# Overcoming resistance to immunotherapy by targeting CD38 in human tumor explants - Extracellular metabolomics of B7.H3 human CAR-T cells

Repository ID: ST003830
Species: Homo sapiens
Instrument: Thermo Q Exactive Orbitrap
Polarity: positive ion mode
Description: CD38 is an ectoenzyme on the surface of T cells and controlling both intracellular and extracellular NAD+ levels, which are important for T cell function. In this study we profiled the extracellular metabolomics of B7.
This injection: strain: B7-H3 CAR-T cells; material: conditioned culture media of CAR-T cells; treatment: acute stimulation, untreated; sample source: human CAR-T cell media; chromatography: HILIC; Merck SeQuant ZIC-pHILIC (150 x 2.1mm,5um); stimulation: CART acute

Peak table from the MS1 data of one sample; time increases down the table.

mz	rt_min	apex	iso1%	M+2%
140.071	3.34	8.1e5	-	-
246.134	3.34	8.1e5	-	-
244.154	3.34	7.2e5	-	-
340.114	3.34	4.6e5	-	-
254.114	3.34	3.7e5	-	-
259.129	3.36	3.1e6	-	-
88.076	3.36	1.8e6	-	-
197.103	3.36	1.6e6	-	-
266.102	3.36	1.1e6	16	-
280.129	3.36	6.4e5	-	-
272.113	3.36	3.1e5	-	-
214.119	3.38	4.5e5	-	-
176.038	3.38	3.4e5	-	-
327.098	3.38	3.4e5	-	-
142.050	3.40	3.3e6	-	-
217.071	3.40	5.8e5	-	-
212.056	3.40	4.4e5	-	-
232.082	3.42	2.4e6	8	-
187.108	3.42	1.1e6	-	-
245.150	3.42	6.9e5	-	-
195.059	3.42	6.0e5	-	-
255.098	3.42	5.5e5	-	-
260.132	3.42	4.1e5	-	-
266.113	3.42	3.7e5	-	-
255.034	3.42	3.7e5	-	-
216.069	3.44	9.5e5	-	-
170.045	3.44	6.2e5	-	-
430.099	3.44	5.7e5	-	-
241.118	3.44	5.1e5	-	-
160.133	3.44	5.0e5	-	-
275.110	3.44	3.5e5	-	-
224.103	3.44	3.3e5	-	-
429.103	3.44	3.3e5	-	-
326.125	3.46	2.6e6	10	-
221.103	3.46	1.1e6	-	-
121.076	3.46	6.8e5	-	-
120.056	3.46	5.9e5	-	-
309.098	3.46	3.6e5	-	-
240.087	3.46	3.2e5	-	-
297.145	3.46	3.1e5	-	-
343.131	3.48	1.9e6	15	-
153.066	3.48	1.2e6	-	-
325.129	3.48	5.7e5	-	-
271.064	3.48	4.0e5	-	-
272.060	3.50	1.4e6	-	-
233.092	3.50	6.8e5	-	-
258.097	3.50	6.3e5	-	-
277.016	3.50	5.5e5	-	-
342.134	3.50	4.7e5	-	-
239.066	3.50	3.7e5	-	-
187.080	3.50	3.2e5	-	-
268.118	3.52	1.7e6	-	-
234.079	3.52	9.7e5	-	-
274.092	3.52	7.4e5	-	-
112.112	3.52	5.5e5	-	-
254.063	3.52	5.2e5	-	-
382.158	3.52	3.3e5	-	-
242.114	3.53	3.1e6	13	-
127.092	3.53	2.8e6	-	-
127.080	3.53	1.7e6	-	-
285.125	3.53	1.1e6	-	-
154.061	3.53	1.1e6	-	-
171.093	3.53	1.0e6	-	-
144.066	3.53	9.8e5	-	-
186.090	3.53	6.1e5	-	-
127.070	3.53	4.1e5	-	-
265.118	3.53	3.8e5	-	-
206.066	3.53	3.2e5	-	-
128.084	3.55	3.1e6	-	-
286.103	3.55	6.7e5	-	-
120.044	3.55	5.4e5	-	-
268.082	3.55	5.3e5	-	-
184.133	3.55	4.9e5	-	-
120.068	3.55	4.9e5	-	-
222.097	3.57	3.3e6	9	-
202.071	3.57	3.1e6	11	11
134.060	3.57	1.8e6	-	-
200.103	3.57	1.4e6	-	-
289.103	3.57	1.3e6	-	-
188.092	3.57	8.6e5	-	-
269.113	3.57	7.0e5	-	-
206.093	3.57	3.2e5	-	-
184.061	3.59	1.9e6	10	-
150.066	3.59	4.1e5	-	-
329.080	3.59	4.0e5	-	-
208.061	3.59	3.1e5	-	-
137.046	3.61	2.5e6	-	-
127.091	3.61	2.3e6	-	-
229.118	3.61	1.4e6	-	-
285.108	3.61	6.1e5	-	-
127.096	3.61	5.8e5	-	-
146.027	3.61	4.7e5	-	-
187.060	3.63	2.6e6	15	-
245.066	3.63	1.8e6	-	-
169.050	3.63	9.5e5	20	-
128.093	3.63	7.8e5	-	-
362.152	3.63	6.3e5	-	-
207.124	3.63	6.3e5	-	-
127.103	3.63	5.4e5	-	-
251.055	3.63	4.0e5	-	-
227.055	3.63	4.0e5	-	-
205.064	3.63	3.7e5	-	-
328.120	3.63	3.5e5	-	-
114.068	3.63	3.5e5	-	-
86.060	3.65	1.3e6	-	-
127.126	3.65	9.5e5	-	-
139.050	3.65	6.6e5	-	-
301.103	3.65	5.8e5	-	-
142.086	3.65	5.6e5	-	-
103.050	3.65	3.9e5	-	-
377.146	3.67	2.6e6	23	-
145.072	3.67	2.3e6	-	-
214.071	3.67	2.0e6	-	-
182.045	3.67	1.1e6	-	-
121.040	3.67	6.3e5	-	-
102.066	3.67	4.5e5	-	-
305.085	3.67	3.7e5	-	-
170.073	3.69	3.2e6	-	-
202.217	3.69	6.0e5	-	-
138.019	3.69	4.9e5	-	-
73.040	3.69	4.7e5	-	-
248.076	3.69	4.4e5	-	-
96.068	3.69	3.4e5	-	-
274.055	3.71	3.1e6	-	-
98.071	3.71	1.9e6	-	-
384.129	3.71	1.6e6	25	-
144.085	3.71	1.3e6	-	-
348.144	3.71	1.0e6	-	-
273.058	3.71	8.5e5	-	-
116.046	3.71	7.9e5	-	-
215.054	3.71	4.1e5	-	-
177.066	3.71	3.9e5	-	-
103.087	3.71	3.7e5	-	-
175.119	3.71	3.3e5	-	-
220.119	3.71	3.3e5	-	-
124.076	3.73	3.5e6	-	-
151.062	3.73	3.3e6	-	-
195.077	3.73	2.3e6	-	-
111.055	3.73	2.1e6	-	-
283.104	3.73	1.4e6	-	-
106.065	3.73	5.3e5	-	-
111.092	3.73	4.8e5	-	-
214.088	3.75	5.9e5	-	-
131.034	3.77	2.1e6	-	-
135.064	3.77	1.1e6	-	-
139.050	3.77	7.2e5	-	-
118.065	3.77	6.9e5	-	-
196.078	3.79	3.5e6	10	-
346.144	3.79	1.6e6	-	-
118.123	3.79	1.4e6	-	-
99.055	3.79	1.2e6	-	-
195.081	3.79	1.1e6	-	-
307.097	3.79	9.6e5	-	-
152.066	3.79	4.9e5	-	-
186.160	3.79	4.5e5	-	-
247.144	3.79	4.4e5	-	-
144.113	3.79	3.5e5	-	-
112.087	3.81	3.0e6	-	-
137.082	3.81	2.4e6	-	-
125.082	3.81	1.2e6	-	-
151.098	3.81	1.2e6	-	-
312.130	3.81	8.6e5	-	-
193.109	3.81	8.2e5	-	-
235.069	3.81	7.4e5	-	-
165.066	3.81	7.0e5	-	-
126.103	3.81	6.7e5	-	-
164.093	3.81	6.4e5	-	-
138.103	3.81	6.3e5	-	-
232.118	3.81	6.1e5	-	-
148.087	3.81	6.0e5	-	-
176.093	3.81	5.9e5	-	-
155.093	3.81	5.3e5	-	-
177.114	3.81	5.3e5	-	-
122.060	3.81	5.1e5	-	-
123.067	3.81	4.8e5	-	-
178.109	3.81	4.4e5	-	-
376.142	3.81	4.4e5	-	-
205.109	3.81	4.1e5	-	-
231.084	3.81	3.9e5	-	-
131.082	3.81	3.7e5	-	-
194.104	3.81	3.7e5	-	-
193.097	3.81	3.6e5	-	-
217.119	3.81	3.4e5	-	-
110.060	3.81	3.2e5	-	-
162.055	3.82	9.9e5	-	-
75.055	3.82	7.2e5	-	-
434.137	3.82	4.2e5	-	-
170.105	3.82	3.9e5	-	-
113.023	3.82	3.2e5	-	-
213.087	3.84	3.1e6	-	-
231.098	3.84	2.0e6	-	-
249.123	3.84	9.3e5	-	-
170.139	3.84	7.8e5	-	-
230.139	3.84	5.0e5	-	-
235.008	3.84	4.1e5	-	-
209.102	3.86	1.2e6	-	-
85.076	3.86	3.4e5	-	-
115.039	3.86	3.2e5	-	-
127.050	3.88	3.2e6	-	-
196.064	3.88	1.1e6	-	-
216.087	3.90	1.1e6	-	-
266.066	3.90	4.3e5	-	-
220.082	3.90	4.3e5	-	-
124.039	3.92	1.4e6	-	-
343.064	3.92	1.3e6	16	-
286.092	3.92	8.7e5	-	-
141.102	3.92	3.5e5	-	-
343.113	3.94	3.3e6	18	-
186.076	3.94	3.3e6	10	-
144.102	3.94	1.1e6	-	-
244.129	3.94	1.1e6	-	-
116.071	3.94	9.8e5	-	-
197.064	3.94	6.3e5	-	-
297.054	3.94	6.3e5	-	-
365.096	3.94	4.8e5	-	-
185.038	3.94	4.6e5	-	-
218.103	3.94	4.3e5	-	-
197.056	3.94	4.1e5	-	-
272.077	3.94	4.0e5	-	-
179.082	3.94	3.7e5	-	-
381.155	3.96	1.3e6	-	-
335.127	3.96	9.4e5	-	-
310.113	3.96	9.2e5	-	-
196.060	3.96	8.9e5	-	-
175.083	3.96	8.8e5	-	-
222.080	3.96	7.0e5	-	-
175.098	3.96	4.6e5	-	-
210.087	3.96	4.5e5	-	-
199.072	3.96	4.3e5	-	-
279.159	3.96	4.1e5	-	-
155.045	3.96	3.9e5	-	-
335.122	3.98	8.0e5	-	-
296.124	3.98	6.2e5	-	-
103.050	3.98	3.7e5	-	-
197.129	4.00	1.8e6	-	-
226.119	4.00	8.1e5	-	-
217.082	4.00	8.0e5	-	-
172.051	4.00	4.4e5	-	-
214.155	4.00	3.5e5	-	-
251.114	4.00	3.2e5	-	-
243.061	4.02	5.4e5	-	-
190.071	4.02	4.4e5	-	-
337.112	4.04	2.8e6	7	-
259.082	4.04	6.3e5	-	-
198.057	4.04	4.5e5	-	-
216.106	4.04	4.0e5	-	-
84.044	4.04	3.9e5	-	-
112.051	4.06	2.8e6	-	-
402.127	4.06	1.2e6	-	-
137.082	4.06	8.6e5	-	-
357.088	4.06	7.4e5	26	-
301.041	4.06	6.9e5	-	-
114.055	4.06	6.8e5	-	-
257.059	4.06	6.5e5	-	-
186.113	4.06	5.5e5	-	-
151.087	4.06	5.4e5	-	-
257.062	4.06	3.8e5	-	-
313.176	4.06	3.4e5	-	-
229.082	4.08	6.4e5	-	-
257.113	4.10	2.7e6	16	-
230.066	4.10	1.4e6	-	-
172.068	4.10	1.1e6	-	-
172.121	4.10	3.8e5	-	-
162.076	4.11	2.7e6	-	-
190.108	4.11	2.4e6	11	-
73.076	4.11	1.6e6	-	-
158.081	4.11	1.0e6	-	-
173.058	4.11	7.6e5	-	-
172.080	4.11	4.2e5	-	-
430.157	4.11	4.0e5	-	-
444.142	4.11	4.0e5	-	-
264.144	4.11	3.6e5	-	-
153.058	4.11	3.4e5	-	-
215.139	4.13	2.1e6	13	-
162.113	4.13	3.6e5	-	-
355.051	4.13	3.2e5	-	-
120.066	4.15	2.2e6	-	-
284.060	4.15	1.6e6	-	-
182.091	4.15	1.6e6	-	-
179.093	4.15	1.1e6	-	-
149.023	4.15	1.0e6	-	-
194.081	4.15	9.4e5	-	-
291.116	4.15	8.7e5	-	-
140.107	4.15	6.8e5	-	-
410.138	4.15	6.6e5	-	-
254.064	4.15	5.6e5	-	-
283.064	4.15	4.5e5	-	-
258.108	4.17	2.7e6	12	-
319.114	4.17	5.7e5	-	-
86.096	4.17	4.3e5	-	-
320.097	4.17	3.2e5	-	-
224.013	4.19	7.1e5	-	-
194.085	4.19	5.3e5	-	-
260.076	4.19	3.9e5	-	-
114.091	4.21	2.8e6	9	-
227.103	4.21	1.3e6	-	-
228.087	4.21	1.1e6	-	-
140.071	4.21	5.1e5	-	-
180.023	4.21	3.4e5	-	-
445.126	4.23	5.5e5	-	-
472.110	4.23	5.2e5	-	-
180.077	4.23	4.7e5	-	-
161.056	4.23	3.3e5	-	-
153.077	4.23	3.3e5	-	-
147.088	4.25	6.4e5	-	-
481.212	4.27	2.2e6	28	-
302.071	4.27	2.0e6	-	-
368.135	4.27	1.6e6	16	-
206.083	4.27	9.0e5	-	-
180.094	4.27	8.9e5	-	-
203.053	4.27	8.4e5	-	-
490.121	4.27	7.3e5	-	-
181.084	4.27	6.5e5	-	-
217.104	4.27	6.4e5	-	-
180.097	4.27	6.1e5	-	-
181.069	4.27	5.2e5	-	-
307.026	4.27	4.9e5	-	-
224.093	4.27	3.6e5	-	-
386.146	4.29	1.3e6	17	-
180.095	4.29	1.2e6	-	-
490.176	4.29	9.9e5	-	-
214.091	4.29	8.8e5	-	-
158.118	4.29	8.8e5	-	-
160.097	4.29	5.3e5	-	-
367.139	4.29	5.2e5	-	-
301.074	4.29	5.1e5	-	-
335.123	4.29	4.8e5	-	-
146.045	4.29	4.7e5	-	-
484.211	4.29	4.2e5	-	-
271.113	4.29	4.0e5	-	-
298.103	4.29	3.7e5	-	-
489.124	4.29	3.2e5	-	-
288.123	4.29	3.2e5	-	-
532.197	4.31	1.7e6	-	-
134.118	4.31	8.7e5	-	-
100.076	4.31	7.7e5	-	-
182.081	4.31	3.7e5	-	-
217.119	4.31	3.4e5	-	-
391.101	4.31	3.4e5	-	-
465.133	4.33	5.0e5	-	-
113.043	4.33	3.7e5	-	-
290.087	4.33	3.4e5	-	-
174.076	4.34	3.5e6	9	-
258.074	4.34	4.1e5	-	-
143.087	4.34	4.0e5	-	-
178.098	4.34	3.3e5	-	-
156.085	4.34	3.1e5	-	-
204.087	4.36	1.8e6	-	-
136.062	4.36	9.9e5	-	-
370.154	4.36	5.2e5	-	-
271.092	4.36	5.0e5	-	-
533.200	4.36	4.5e5	-	-
126.055	4.38	2.6e6	-	-
134.027	4.38	1.8e6	-	-
440.149	4.38	1.2e6	30	-
107.060	4.38	8.2e5	-	-
353.146	4.38	7.8e5	-	-
184.108	4.38	6.8e5	-	-
159.092	4.38	6.0e5	-	-
407.183	4.38	5.5e5	-	-
353.293	4.38	4.7e5	-	-
303.071	4.38	4.7e5	-	-
353.152	4.38	4.0e5	-	-
661.235	4.38	3.8e5	-	-
186.076	4.40	3.0e6	10	-
727.208	4.40	2.8e6	36	12
202.108	4.40	2.5e6	11	-
305.124	4.40	1.7e6	-	-
353.098	4.40	1.4e6	-	-
324.092	4.40	1.3e6	-	-
222.087	4.40	1.1e6	-	-
246.114	4.40	8.5e5	-	-
252.090	4.40	7.8e5	-	-
408.167	4.40	7.0e5	-	-
347.083	4.40	6.7e5	-	-
312.105	4.40	5.9e5	-	-
139.039	4.40	5.7e5	-	-
393.069	4.40	5.5e5	-	-
254.113	4.40	4.5e5	-	-
221.092	4.40	3.3e5	-	-
400.244	4.40	3.2e5	-	-
597.205	4.42	1.9e6	48	-
152.057	4.42	1.5e6	-	-
157.050	4.42	1.4e6	-	-
230.114	4.42	1.1e6	-	-
184.097	4.42	1.0e6	-	-
353.087	4.42	8.8e5	-	-
297.108	4.42	7.6e5	-	-
332.112	4.42	5.4e5	-	-
144.079	4.42	4.9e5	-	-
323.095	4.42	4.5e5	-	-
353.081	4.42	3.8e5	-	-
206.048	4.42	3.8e5	-	-
215.049	4.42	3.6e5	-	-
146.118	4.44	1.4e6	-	-
261.108	4.44	9.1e5	-	-
187.071	4.44	7.2e5	-	-
157.061	4.44	4.3e5	-	-
220.107	4.44	4.2e5	-	-
189.069	4.44	4.2e5	-	-
